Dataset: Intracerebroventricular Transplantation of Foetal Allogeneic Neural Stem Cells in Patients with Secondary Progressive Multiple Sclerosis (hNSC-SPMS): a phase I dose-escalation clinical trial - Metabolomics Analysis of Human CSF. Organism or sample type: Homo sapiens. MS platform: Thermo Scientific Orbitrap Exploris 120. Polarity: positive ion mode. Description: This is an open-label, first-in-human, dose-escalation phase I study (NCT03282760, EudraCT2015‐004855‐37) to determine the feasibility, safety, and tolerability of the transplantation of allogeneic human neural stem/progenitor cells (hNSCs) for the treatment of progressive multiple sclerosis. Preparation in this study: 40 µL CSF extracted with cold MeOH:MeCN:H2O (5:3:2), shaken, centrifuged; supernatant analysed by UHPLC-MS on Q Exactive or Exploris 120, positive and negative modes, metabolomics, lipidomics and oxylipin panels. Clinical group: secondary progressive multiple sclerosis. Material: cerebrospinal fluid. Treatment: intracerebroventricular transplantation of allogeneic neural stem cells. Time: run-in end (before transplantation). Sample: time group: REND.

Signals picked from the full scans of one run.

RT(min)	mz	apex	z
2.68	548.3011	3.7e5	1
2.68	424.3634	2.9e5	1
2.68	912.1976	2.8e5	1
2.68	531.2745	2.6e5	1
2.68	380.3372	2.1e5	1
2.68	767.1362	1.3e5	1
2.68	762.1808	1.3e5	1
2.68	745.1546	1.1e5	1
2.68	391.1765	7.5e4	-
2.68	363.3106	7.3e4	-
2.68	813.6849	4.6e4	1
2.68	304.8944	4.1e4	-
2.68	166.0975	4.0e4	-
2.68	713.1073	5.1e5	1
2.68	427.3032	3.8e5	1
2.68	917.1530	3.2e5	-
2.68	708.1514	1.6e5	-
2.68	576.3324	1.5e5	1
2.68	569.2303	1.0e5	-
2.68	540.1240	8.7e4	-
2.68	787.6047	6.2e4	-
2.69	545.0797	4.8e5	1
2.69	690.1413	1.5e5	1
2.69	655.1044	1.4e5	1
2.69	717.0790	1.0e5	1
2.69	763.0841	6.0e5	1
2.69	785.0659	1.1e5	1
2.69	691.3141	9.2e4	-
2.69	789.1181	6.4e4	1
2.69	858.1064	4.2e4	-
2.70	366.3731	4.8e5	1
2.70	427.2456	4.5e5	1
2.70	135.0030	3.8e5	-
2.70	835.1237	3.5e5	1
2.70	281.0510	3.1e5	-
2.70	322.0777	2.8e5	-
2.70	918.1537	2.6e5	1
2.70	773.0740	2.1e5	1
2.70	561.1111	1.9e5	1
2.70	316.0920	1.9e5	-
2.70	171.9430	1.5e5	-
2.70	397.2924	1.4e5	-
2.70	314.1127	1.3e5	-
2.70	337.1284	1.3e5	-
2.70	301.0586	1.1e5	-
2.70	264.0903	9.6e4	-
2.70	335.0958	7.8e4	-
2.70	935.1632	6.4e4	1
2.70	282.0504	6.3e4	-
2.70	323.0767	5.3e4	-
2.70	465.2800	4.5e4	-
2.70	768.1176	4.4e4	-
2.70	857.1061	4.3e4	-
2.70	697.0758	4.1e4	-
2.70	859.1045	3.8e4	-
2.70	313.1138	6.9e5	-
2.70	300.0609	1.6e5	-
2.70	213.1418	7.8e4	-
2.70	338.1091	7.2e4	-
2.70	115.0731	5.6e4	-
2.70	283.0481	5.4e4	-
2.70	880.8271	4.3e4	-
2.70	132.9873	4.3e4	-
2.70	109.5218	4.3e4	-
2.70	341.2663	5.8e5	1
2.70	113.0711	4.2e5	-
2.70	124.0871	3.7e5	1
2.70	499.1284	1.8e5	1
2.71	85.0762	5.4e5	-
2.71	570.1712	4.4e5	1
2.71	83.0605	4.2e5	-
2.71	87.0918	1.8e5	-
2.71	521.1185	1.6e5	1
2.71	110.0715	1.2e5	-
2.71	140.0819	1.2e5	-
2.71	163.0978	1.0e5	-
2.71	111.0919	9.3e4	-
2.71	101.0711	8.9e4	-
2.71	112.0871	8.6e4	-
2.71	153.1134	8.0e4	-
2.71	723.1433	7.4e4	-
2.71	122.0714	6.4e4	-
2.71	149.0821	4.3e4	-
2.71	360.3626	4.0e4	-
2.71	138.1027	4.0e4	-
2.71	128.1184	1.8e5	-
2.71	505.0872	1.5e5	1
2.71	123.0793	1.3e5	-
2.71	126.1027	1.3e5	-
2.71	97.0762	9.7e4	-
2.71	125.0711	5.9e4	-
2.71	95.0605	5.5e4	-
2.71	523.0976	5.0e4	-
2.71	598.2028	5.0e4	-
2.71	393.1512	4.8e4	-
2.71	165.1135	4.8e4	-
2.71	879.1644	3.9e4	-
2.72	597.2020	6.8e4	-
2.72	403.1275	2.9e5	1
2.72	420.1541	1.3e5	-
2.72	616.1224	5.5e4	-
2.73	763.0840	6.1e5	1
2.73	655.1043	1.9e5	-
2.73	690.1414	1.8e5	1
2.73	656.1043	1.4e5	1
2.73	695.0967	1.3e5	1
2.73	380.3371	1.1e5	-
2.73	304.3000	6.0e4	-
2.73	429.2611	8.5e4	-
2.73	141.1023	6.5e4	-
2.73	587.4650	5.5e4	1
2.74	105.9537	1.8e5	-
2.74	397.2925	1.2e5	-
2.74	311.2558	3.8e4	-
2.74	336.3109	1.1e5	-
2.74	501.0868	8.3e4	-
2.74	723.1435	7.9e4	-
2.74	319.2843	7.0e4	-
2.74	153.1386	4.5e4	-
2.75	621.0776	2.0e5	1
2.75	495.2908	1.0e5	1
2.75	387.3106	8.0e4	-
2.75	422.3477	5.6e4	-
2.75	127.0867	4.6e4	-
2.75	124.0871	4.5e5	-
2.75	83.0605	3.8e5	-
2.75	87.0918	2.4e5	-
2.75	101.0711	1.4e5	-
2.75	103.9555	3.9e5	-
2.75	707.4923	4.4e4	-
2.76	507.0948	6.8e4	1
2.76	848.1114	6.5e4	-
2.76	636.1489	6.2e4	-
2.76	229.1410	5.8e4	-
2.76	376.3188	4.9e4	-
2.76	247.1666	3.4e5	-
2.76	785.1468	3.0e5	1
2.76	608.8772	2.5e5	-
2.76	845.1134	2.3e5	1
2.76	663.4660	1.2e5	-
2.76	744.8524	7.8e4	-
2.76	725.1430	5.5e4	1
2.76	780.1913	5.3e4	-
2.76	882.2607	4.6e4	-
2.77	297.2400	6.7e5	1
2.77	170.0964	1.0e5	-
2.77	658.5106	7.9e4	1
2.77	873.1576	7.1e4	1
2.77	689.0655	5.6e4	-
2.78	427.2455	1.8e5	1
2.78	880.2615	7.7e4	1
2.78	874.1833	5.3e4	-
2.78	619.4396	3.0e5	1
2.78	871.1807	1.8e5	1
2.78	817.1932	1.7e5	1
2.78	614.4843	1.5e5	1
2.78	840.1577	9.3e4	1
2.78	721.1854	8.8e4	-
2.78	878.2836	4.0e4	1
2.78	849.1100	3.8e4	-
2.79	702.2140	5.4e5	1
2.79	447.1846	2.0e5	-
2.79	570.4579	2.0e5	1
2.79	847.1119	1.4e5	-
2.79	561.1111	1.1e5	1
2.79	799.1624	1.0e5	1
2.79	717.2302	4.9e4	1
2.79	664.4695	4.6e4	-
2.79	794.2069	4.4e4	-
2.79	706.2103	4.0e4	-
2.79	629.0985	2.6e5	1
2.79	565.0822	2.6e5	1
2.79	583.0930	1.6e5	1
2.79	111.0204	1.3e5	-
2.79	651.0804	8.7e4	-
2.79	540.1243	3.8e5	1
2.79	523.0976	3.1e5	1
2.79	469.3137	2.5e5	1
2.79	812.6170	5.2e4	-
2.79	879.1649	4.1e4	-
2.80	613.0672	1.6e5	1
2.80	697.0759	1.0e5	1
2.80	835.6673	4.3e4	1
2.80	374.3029	3.9e4	-
2.80	429.0888	6.2e5	1
2.80	401.0755	6.0e5	1
2.80	270.9777	5.9e5	-
2.80	540.8897	3.3e5	1
2.80	352.8976	2.7e5	-
2.80	420.8851	2.7e5	-
2.80	218.9197	2.6e5	-
2.80	472.9021	2.6e5	-
2.80	447.0999	2.3e5	1
2.80	73.0465	2.0e5	-
2.80	808.5833	1.9e5	1
2.80	406.9525	1.8e5	-
2.80	474.9400	1.7e5	-
2.80	242.9255	1.3e5	-
2.80	359.0286	1.2e5	1
2.80	810.5994	1.2e5	1
2.80	542.9279	9.8e4	-
2.80	354.8947	8.4e4	-
2.80	132.9873	8.3e4	-
2.80	338.9652	8.3e4	-
2.80	422.8821	7.9e4	-
2.80	284.9101	7.1e4	-
2.80	414.1072	6.9e4	-
2.80	300.0551	5.8e4	-
2.80	82.9450	5.3e4	-
2.80	610.9156	5.3e4	-
2.80	818.6042	5.2e4	1
2.80	132.0033	5.1e4	-
2.80	147.0642	5.1e4	-
2.80	780.5519	4.8e4	1
2.80	446.8876	4.7e4	-
2.80	449.1135	4.6e4	-
2.80	175.0341	4.6e4	-
2.80	378.9005	4.1e4	-
2.80	807.6358	4.0e4	-
2.80	326.8768	3.8e4	-
2.80	149.0185	3.7e4	-
2.80	558.8568	3.7e4	-
2.81	135.0030	7.4e5	-
2.81	575.4133	5.7e5	1
2.81	391.0912	5.4e5	1
2.81	415.0369	5.2e5	1
2.81	473.1150	4.5e5	1
2.81	467.1240	3.2e5	1
2.81	80.9479	2.3e5	-
2.81	553.1004	2.3e5	1
2.81	171.9430	2.1e5	-
2.81	535.1708	1.2e5	1
2.81	382.0446	1.0e5	-
2.81	173.9413	9.9e4	-
2.81	448.1171	9.7e4	-
2.81	120.9874	9.7e4	-
2.81	256.9620	8.3e4	-
2.81	624.8476	7.8e4	-
2.81	834.5990	7.7e4	1
2.81	243.9418	7.1e4	-
2.81	503.1623	7.0e4	-
2.81	136.0482	6.5e4	-
2.81	876.5706	6.5e4	1
2.81	141.9586	6.1e4	-
2.81	326.9668	5.4e4	-
2.81	504.1573	5.0e4	-
2.81	268.9621	4.9e4	-
2.81	267.9781	4.8e4	-
2.81	162.9070	4.6e4	-
2.81	107.9670	4.3e4	-
2.81	948.1557	4.3e4	-
2.81	115.0731	4.3e4	-
2.81	341.0184	4.2e4	-
2.81	924.1952	4.1e4	-
2.81	493.2024	3.9e4	-
2.81	491.1619	3.8e4	-
2.81	819.1913	9.4e4	1
2.81	925.1722	6.8e4	1
2.81	373.0806	6.7e4	-
2.81	150.1277	5.7e4	-
2.81	833.6515	5.6e4	1
2.82	763.0840	2.4e5	1
2.82	717.0787	8.8e4	-
2.82	711.1280	1.3e5	1
2.83	438.3791	3.5e5	-
2.83	526.4317	2.3e5	1
2.83	505.0869	1.4e5	1
2.83	695.0970	8.9e4	1
2.83	225.0429	8.3e4	-
2.83	451.3397	7.6e4	-
2.83	437.1935	5.3e4	-
2.83	703.8677	4.8e4	-
2.83	918.1541	4.7e4	1
2.83	359.3157	4.2e4	-
2.83	726.1438	3.8e4	-
2.83	785.1467	4.1e5	1
2.83	553.3902	2.9e5	1
2.83	861.1831	2.9e5	1
2.83	635.1301	1.8e5	1
2.83	713.1073	1.1e5	1
2.83	781.1887	9.8e4	-
2.83	401.3147	7.0e4	-
2.83	692.8352	6.6e4	-
2.83	789.1442	4.4e4	-
2.83	174.0292	3.8e4	-
2.83	804.8445	3.7e4	-
2.84	113.0711	5.9e5	-
2.84	83.0605	4.4e5	-
2.84	124.0870	4.0e5	-
2.84	140.0683	3.3e5	1
2.84	353.2663	1.5e5	1
2.84	239.2370	1.5e5	1
2.84	906.8262	1.1e5	-
2.84	727.1229	1.0e5	-
2.84	163.0978	7.4e4	-
2.84	669.1753	4.4e4	-
2.84	188.0004	3.7e4	-
2.84	223.9884	3.7e4	-
2.84	425.2876	5.5e5	1
2.84	338.3419	1.9e5	1
2.84	234.1319	1.1e5	2
2.84	676.8647	7.6e4	-
2.84	721.1853	4.4e5	1
2.84	482.4054	3.5e5	1
2.84	905.0801	1.2e5	1
2.84	788.1453	1.1e5	-
2.84	782.1885	7.4e4	-
2.84	420.3323	5.6e4	-
2.84	841.1830	5.0e4	-
2.84	575.1266	4.2e4	-
2.85	716.2296	3.4e5	1
2.85	871.1812	3.1e5	1
2.85	878.2847	2.4e5	1
2.85	103.9555	1.9e5	-
2.85	768.1181	1.3e5	1
2.85	876.2675	1.3e5	1
2.85	439.3825	8.7e4	-
2.85	728.1231	8.5e4	1
2.85	311.2557	8.3e4	-
2.85	780.1912	6.5e4	-
2.85	141.1023	4.9e4	-
2.85	394.3528	3.0e5	-
2.85	350.3265	1.1e5	-
2.86	377.3263	7.7e4	-
2.87	541.1430	5.9e5	-
2.87	322.0777	5.4e5	-
2.87	308.0256	4.6e5	-
2.87	579.1709	3.3e5	-
2.87	73.0465	3.3e5	-
2.87	299.0793	2.7e5	-
2.87	266.9997	1.8e5	-
2.88	357.0667	7.2e5	-
2.88	617.0909	5.8e5	-
2.88	315.0930	4.4e5	-
2.88	139.9077	2.8e5	-
2.88	536.1676	2.6e5	-
2.88	389.1121	2.6e5	-
2.88	281.0463	2.6e5	-
2.88	147.0644	2.0e5	-
2.88	249.0584	1.9e5	-
2.88	341.0540	1.6e5	-
2.88	300.0611	1.5e5	-
2.88	174.0400	1.4e5	-
2.88	298.0820	6.0e5	-
2.88	543.1021	6.0e5	-
2.88	447.1168	4.2e5	-
2.88	168.0549	2.3e5	-
2.88	151.0417	1.6e5	-
2.88	568.1916	4.9e5	-
2.88	429.0888	2.8e5	-
2.88	130.1590	2.5e5	-
2.89	877.1889	5.8e5	1
2.89	80.0495	4.4e5	-
2.89	540.1247	4.2e5	-
2.89	711.1278	4.1e5	-
2.89	873.1795	2.5e5	-
2.89	480.1572	1.8e5	-
2.89	906.0805	1.3e5	-
2.90	451.3395	3.4e5	-
2.90	721.1852	2.9e5	-
2.90	110.0202	2.3e5	-
2.90	465.1275	2.3e5	-
2.90	704.1926	2.2e5	-
2.90	420.8851	1.9e5	-
2.90	709.1676	1.9e5	1
2.90	69.0446	1.3e5	-
2.90	713.1267	1.1e5	-
2.90	87.0918	2.1e5	-
2.90	79.0291	1.3e5	-
2.90	499.9051	6.4e4	-
2.90	422.8822	5.6e4	-
2.91	845.1135	6.9e5	1
2.91	352.8977	1.4e5	-
2.91	593.1582	1.2e5	-
2.91	556.8602	1.0e5	-
2.91	808.5827	1.0e5	-
2.91	624.8474	9.1e4	-
2.91	67.0416	6.3e4	-
2.91	567.8919	5.5e4	-
2.91	432.9182	5.0e4	-
2.91	490.8694	4.9e4	-
2.91	770.8512	2.6e5	-
2.91	358.2439	1.9e5	2
2.91	239.2369	1.8e5	-
2.91	838.8389	1.7e5	-
2.91	906.8261	1.1e5	-
2.91	692.8349	6.7e4	-
2.91	820.2119	5.5e4	-
2.91	760.8225	5.2e4	-
2.91	595.1548	3.8e4	-
2.92	421.2538	2.7e5	1
2.92	683.5437	2.6e5	1
2.92	770.4376	6.9e4	1
2.92	188.0004	4.3e4	-
2.93	378.7571	4.5e4	-
2.93	254.6452	4.2e4	-
2.93	234.1319	1.6e5	2
2.93	651.1251	9.1e4	1
2.93	788.6171	5.5e4	-
2.93	140.0683	3.1e5	-
